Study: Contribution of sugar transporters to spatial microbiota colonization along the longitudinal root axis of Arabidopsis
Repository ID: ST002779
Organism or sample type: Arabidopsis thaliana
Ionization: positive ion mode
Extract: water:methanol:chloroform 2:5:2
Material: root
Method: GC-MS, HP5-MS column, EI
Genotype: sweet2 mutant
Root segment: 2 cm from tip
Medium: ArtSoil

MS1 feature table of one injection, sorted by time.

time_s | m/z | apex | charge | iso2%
784 | 326.9 | 1.8e3 | 1 | -
784 | 342.9 | 1.1e3 | - | -
784 | 295.1 | 6.8e3 | 1 | 17
784 | 281.0 | 5.7e3 | 1 | 21
784 | 369.1 | 2.9e3 | - | -
784 | 341.0 | 2.5e3 | - | -
784 | 370.0 | 1.3e3 | - | -
784 | 264.9 | 1.1e3 | - | -
785 | 355.0 | 1.4e3 | - | -
785 | 341.9 | 1.0e3 | - | -
785 | 266.9 | 1.0e3 | - | -
785 | 269.0 | 1.7e3 | 1 | -
785 | 173.0 | 1.2e3 | - | -
788 | 197.0 | 1.3e3 | - | -
790 | 285.2 | 1.0e3 | 1 | -
791 | 416.1 | 2.3e3 | - | -
791 | 313.0 | 1.3e3 | 1 | -
791 | 417.1 | 1.1e3 | - | -
792 | 430.1 | 1.0e3 | - | -
795 | 334.1 | 1.9e3 | - | -
795 | 81.0 | 1.6e3 | - | -
795 | 202.0 | 2.4e3 | - | -
795 | 171.0 | 1.7e3 | - | -
795 | 304.1 | 3.4e3 | - | -
795 | 150.0 | 2.8e3 | - | -
795 | 114.0 | 2.3e3 | - | -
795 | 200.0 | 2.2e3 | - | -
795 | 231.1 | 2.1e3 | - | -
795 | 186.0 | 1.9e3 | - | -
795 | 331.1 | 1.7e3 | - | -
795 | 170.0 | 1.2e3 | - | -
795 | 142.0 | 1.2e3 | - | -
795 | 99.0 | 1.2e3 | - | -
795 | 260.0 | 1.1e3 | - | -
795 | 212.0 | 1.1e3 | - | -
795 | 242.0 | 1.1e3 | - | -
795 | 126.0 | 8.7e3 | - | -
795 | 216.1 | 8.3e3 | - | -
795 | 221.0 | 5.7e3 | 1 | 14
795 | 72.1 | 5.2e3 | - | -
